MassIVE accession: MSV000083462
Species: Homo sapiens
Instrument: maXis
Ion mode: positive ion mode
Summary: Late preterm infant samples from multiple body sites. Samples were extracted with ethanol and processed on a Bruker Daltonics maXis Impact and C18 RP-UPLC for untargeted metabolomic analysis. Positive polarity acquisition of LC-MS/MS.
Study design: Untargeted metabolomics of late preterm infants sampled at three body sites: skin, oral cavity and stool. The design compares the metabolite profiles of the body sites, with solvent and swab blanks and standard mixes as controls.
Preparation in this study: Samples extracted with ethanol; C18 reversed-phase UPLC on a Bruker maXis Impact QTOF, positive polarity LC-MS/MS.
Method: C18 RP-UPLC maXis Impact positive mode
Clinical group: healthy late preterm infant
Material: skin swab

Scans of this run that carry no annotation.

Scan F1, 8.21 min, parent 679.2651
337.111 | 495 / 338.114 | 98 / 365.144 | 999 / 366.145 | 230

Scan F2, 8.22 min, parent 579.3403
152.996 | 61 / 162.982 | 67 / 180.993 | 407 / 199.003 | 96 / 216.994 | 68 / 219.009 | 86 / 235.005 | 319 / 237.056 | 83 / 244.988 | 172 / 263.000 | 999 / 264.003 | 80 / 319.064 | 148 / 375.128 | 61 / 393.137 | 51 / 449.201 | 62

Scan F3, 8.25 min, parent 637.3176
147.120 | 75 / 239.053 | 43 / 325.203 | 98 / 337.030 | 241 / 337.110 | 86 / 393.094 | 304 / 394.099 | 54 / 469.130 | 41 / 525.191 | 286 / 526.192 | 92 / 581.253 | 999 / 582.256 | 287 / 583.259 | 68 / 637.317 | 344

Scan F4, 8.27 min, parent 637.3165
147.119 | 97 / 239.050 | 43 / 325.204 | 148 / 337.030 | 245 / 337.111 | 112 / 393.094 | 383 / 394.096 | 71 / 469.126 | 67 / 525.190 | 319 / 526.194 | 91 / 581.254 | 999 / 582.257 | 360 / 583.261 | 61 / 637.316 | 384

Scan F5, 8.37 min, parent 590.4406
87.047 | 66 / 117.092 | 72 / 157.112 | 50 / 175.136 | 66 / 180.992 | 103 / 189.045 | 51 / 337.110 | 57 / 397.227 | 92 / 411.372 | 177 / 587.423 | 999 / 587.899 | 96 / 588.424 | 582

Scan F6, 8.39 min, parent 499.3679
133.096 | 19 / 189.167 | 18 / 497.287 | 40 / 497.388 | 92 / 499.368 | 999

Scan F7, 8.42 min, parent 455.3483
121.105 | 57 / 123.121 | 58 / 149.062 | 80 / 149.137 | 50 / 173.135 | 50 / 187.149 | 58 / 231.143 | 43 / 435.331 | 117 / 437.349 | 212 / 438.351 | 68 / 453.344 | 160 / 455.343 | 999

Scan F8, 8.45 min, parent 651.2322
309.284 | 123 / 337.110 | 999 / 338.115 | 202

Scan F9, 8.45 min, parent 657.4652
133.088 | 8 / 337.107 | 11 / 654.466 | 8 / 655.448 | 20 / 657.464 | 999

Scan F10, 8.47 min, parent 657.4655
338.114 | 15 / 339.112 | 15 / 654.437 | 16 / 655.451 | 35 / 657.465 | 999

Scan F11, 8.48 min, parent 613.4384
317.175 | 30 / 459.283 | 7 / 611.413 | 123 / 611.916 | 100 / 613.438 | 999

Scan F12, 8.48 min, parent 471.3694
149.136 | 42 / 251.046 | 106 / 307.116 | 55 / 313.220 | 39 / 471.373 | 999

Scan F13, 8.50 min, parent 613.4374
133.090 | 13 / 317.173 | 34 / 427.365 | 13 / 505.282 | 13 / 610.406 | 14 / 611.416 | 213 / 611.915 | 89 / 613.438 | 999

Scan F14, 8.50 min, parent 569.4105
287.158 | 13 / 311.295 | 18 / 368.364 | 36 / 566.418 | 15 / 567.364 | 20 / 567.395 | 36 / 567.884 | 15 / 569.412 | 999

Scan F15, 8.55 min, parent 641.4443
117.097 | 13 / 175.134 | 16 / 305.164 | 31 / 325.206 | 121 / 326.211 | 21 / 327.209 | 13 / 331.216 | 14 / 337.111 | 86 / 621.426 | 12 / 638.416 | 17 / 639.461 | 33 / 641.447 | 999

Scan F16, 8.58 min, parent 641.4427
305.159 | 20 / 325.206 | 114 / 326.207 | 22 / 337.107 | 71 / 447.309 | 18 / 505.338 | 13 / 638.425 | 13 / 638.927 | 21 / 639.425 | 28 / 641.444 | 999

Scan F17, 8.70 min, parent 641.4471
157.123 | 55 / 305.160 | 161 / 325.205 | 425 / 326.207 | 72 / 337.111 | 411 / 638.431 | 67 / 639.415 | 133 / 639.465 | 98 / 641.445 | 999

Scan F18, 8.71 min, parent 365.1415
81.070 | 67 / 95.086 | 77 / 105.074 | 46 / 107.089 | 48 / 109.102 | 79 / 133.104 | 105 / 145.102 | 210 / 147.118 | 166 / 159.120 | 356 / 161.134 | 96 / 175.152 | 47 / 185.139 | 61 / 199.156 | 46 / 213.160 | 70 / 243.108 | 62 / 363.227 | 52 / 365.141 | 999

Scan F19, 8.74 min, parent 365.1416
105.074 | 54 / 123.117 | 49 / 133.101 | 111 / 145.104 | 106 / 147.119 | 53 / 159.121 | 80 / 243.107 | 51 / 365.142 | 999

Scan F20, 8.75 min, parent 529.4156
133.089 | 18 / 527.347 | 17 / 527.389 | 32 / 529.415 | 999

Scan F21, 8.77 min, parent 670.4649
117.093 | 26 / 175.136 | 15 / 325.203 | 23 / 326.206 | 10 / 365.142 | 48 / 366.142 | 12 / 447.301 | 11 / 505.348 | 16 / 667.411 | 27 / 667.518 | 41 / 668.423 | 17 / 668.515 | 26 / 670.466 | 999

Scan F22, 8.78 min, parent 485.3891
483.368 | 20 / 485.389 | 999

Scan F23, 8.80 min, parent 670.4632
325.204 | 14 / 365.142 | 23 / 407.206 | 31 / 563.387 | 9 / 667.415 | 52 / 667.515 | 32 / 668.410 | 20 / 668.518 | 22 / 670.465 | 999

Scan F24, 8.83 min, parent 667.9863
117.091 | 260 / 215.148 | 233 / 325.201 | 744 / 365.140 | 785 / 621.426 | 238 / 665.081 | 214 / 665.503 | 999

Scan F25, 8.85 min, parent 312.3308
88.077 | 101 / 105.036 | 93 / 116.977 | 32 / 149.062 | 481 / 310.312 | 40 / 312.331 | 999

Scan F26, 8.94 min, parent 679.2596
175.136 | 52 / 337.109 | 460 / 338.113 | 105 / 365.141 | 999 / 366.145 | 253

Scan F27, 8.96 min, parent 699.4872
115.076 | 12 / 117.094 | 13 / 175.135 | 12 / 186.126 | 13 / 233.180 | 12 / 337.107 | 11 / 349.182 | 11 / 389.253 | 18 / 401.235 | 13 / 447.302 | 9 / 621.425 | 9 / 679.482 | 10 / 696.478 | 12 / 696.963 | 12 / 697.444 | 10 / 697.482 | 16 / 697.971 | 23 / 699.484 | 999

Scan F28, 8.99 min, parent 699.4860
117.092 | 8 / 157.103 | 8 / 175.130 | 13 / 186.131 | 7 / 233.177 | 9 / 337.111 | 8 / 349.188 | 12 / 384.331 | 9 / 389.270 | 7 / 447.296 | 22 / 505.336 | 8 / 563.383 | 11 / 679.466 | 8 / 696.470 | 12 / 696.970 | 10 / 697.473 | 17 / 699.484 | 999

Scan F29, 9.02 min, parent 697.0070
117.095 | 191 / 133.092 | 186 / 175.138 | 201 / 337.105 | 247 / 349.194 | 197 / 355.300 | 178 / 384.332 | 999 / 389.252 | 172 / 401.359 | 909 / 402.366 | 145 / 447.297 | 256 / 505.343 | 207 / 563.389 | 285 / 621.428 | 149 / 665.608 | 316 / 693.463 | 333 / 694.465 | 331 / 695.427 | 151 / 695.482 | 218

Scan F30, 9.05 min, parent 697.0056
131.087 | 46 / 215.186 | 47 / 349.190 | 68 / 355.306 | 132 / 384.330 | 999 / 385.331 | 69 / 389.254 | 69 / 401.360 | 353 / 505.336 | 46 / 665.608 | 295 / 693.463 | 78 / 694.448 | 46
